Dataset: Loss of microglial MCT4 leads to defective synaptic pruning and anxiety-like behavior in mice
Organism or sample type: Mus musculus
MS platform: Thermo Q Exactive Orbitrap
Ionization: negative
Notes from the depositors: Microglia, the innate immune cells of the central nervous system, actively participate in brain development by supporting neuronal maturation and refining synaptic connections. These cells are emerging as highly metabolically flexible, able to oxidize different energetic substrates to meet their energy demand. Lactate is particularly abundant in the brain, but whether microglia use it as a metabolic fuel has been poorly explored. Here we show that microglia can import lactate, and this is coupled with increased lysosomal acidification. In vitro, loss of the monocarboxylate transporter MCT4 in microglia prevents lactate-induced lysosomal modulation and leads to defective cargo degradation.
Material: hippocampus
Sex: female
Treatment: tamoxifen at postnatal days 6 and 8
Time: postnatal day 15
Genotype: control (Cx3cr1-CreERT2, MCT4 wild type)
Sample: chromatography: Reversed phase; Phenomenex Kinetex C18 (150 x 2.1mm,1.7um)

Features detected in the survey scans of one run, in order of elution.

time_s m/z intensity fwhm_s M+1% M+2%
254 168.972 8.5e3 15 - -
254 260.852 8.4e3 25 - -
254 190.887 8.1e3 38 - -
254 138.909 7.4e3 17 - -
254 270.942 6.6e3 8 - -
254 262.927 6.0e3 14 - -
254 187.888 5.5e3 37 - -
255 166.956 6.5e3 9 - -
255 164.977 4.8e3 10 - -
255 96.971 4.4e3 4 - -
255 256.957 3.7e3 13 - -
255 177.077 3.6e3 9 - -
255 179.056 4.7e3 12 - -
255 145.889 4.1e3 14 - -
256 144.922 1.3e4 31 - -
256 181.875 6.8e3 16 - -
256 230.955 6.4e3 8 - -
256 192.889 3.9e3 3 - -
256 162.899 3.8e3 23 - -
256 162.887 1.1e4 11 - -
256 182.874 6.3e3 19 - -
256 76.957 2.9e3 4 - -
257 254.906 3.9e3 6 - -
257 147.029 3.5e3 5 - -
257 208.108 3.4e3 6 - -
257 292.946 2.9e3 4 - -
257 259.853 8.0e3 17 - -
257 256.854 7.7e3 21 - -
258 196.935 5.0e3 10 - -
258 316.847 4.5e3 23 - -
258 353.855 3.8e3 6 - -
258 233.923 3.7e3 7 - -
258 87.027 3.3e3 5 - -
258 176.045 3.3e3 6 - -
259 186.876 5.4e3 17 - -
259 186.887 4.6e3 10 - -
259 283.264 4.4e3 14 - -
259 212.988 4.4e3 28 - -
259 195.938 3.9e3 5 - -
259 200.985 3.7e3 5 - -
259 130.058 3.7e3 6 - -
259 161.889 1.2e4 5 - -
259 262.852 1.1e4 22 - -
259 162.888 7.9e3 8 - -
259 261.853 5.0e3 16 - -
259 145.061 3.9e3 4 - -
260 82.028 9.6e4 29 - -
260 258.852 5.4e3 25 - -
260 339.796 5.1e3 20 - -
260 126.904 2.9e3 5 - -
260 241.870 9.3e3 39 - -
260 178.876 5.6e3 21 - -
260 336.795 5.2e3 8 - -
260 183.875 3.3e3 4 - -
260 210.900 3.3e3 4 - -
260 142.989 3.2e3 3 - -
260 157.920 2.9e3 3 - -
261 168.041 4.0e3 16 - -
261 264.854 5.8e3 21 - -
261 99.055 3.1e3 5 - -
262 161.889 8.1e3 3 - -
262 155.106 4.3e3 7 - -
262 129.018 3.6e3 5 - -
262 187.061 3.5e3 17 - -
262 125.023 3.4e3 4 - -
262 96.044 3.3e3 7 - -
263 177.077 3.9e3 7 - -
263 118.049 3.7e3 8 - -
263 244.869 3.7e3 4 - -
263 153.021 3.2e3 3 - -
263 189.888 3.7e3 13 - -
263 125.059 3.6e3 20 - -
263 83.049 3.1e3 9 - -
264 100.998 3.9e4 5 - -
264 183.875 3.3e3 12 - -
264 184.889 5.1e3 40 - -
264 130.058 3.3e3 9 - -
264 112.953 3.3e3 9 - -
264 83.000 3.1e3 5 - -
264 139.039 3.1e3 7 - -
265 250.867 6.4e3 17 - -
265 184.915 4.0e3 7 - -
265 154.011 3.9e3 3 - -
265 149.034 3.8e3 12 - -
265 184.072 3.8e3 8 - -
265 159.101 3.0e3 6 - -
265 95.979 9.2e4 9 - -
265 161.889 8.6e3 4 - -
266 255.866 4.7e3 4 - -
266 315.848 3.9e3 4 - -
266 233.924 3.6e3 6 - -
266 142.989 3.4e3 20 - -
266 252.865 3.1e3 3 - -
266 162.887 9.7e3 3 - -
266 123.038 3.6e3 11 - -
266 141.988 3.4e3 9 - -
266 351.860 3.4e3 22 - -
267 196.935 3.5e3 5 - -
267 318.848 5.1e3 31 - -
268 156.040 4.0e3 10 - -
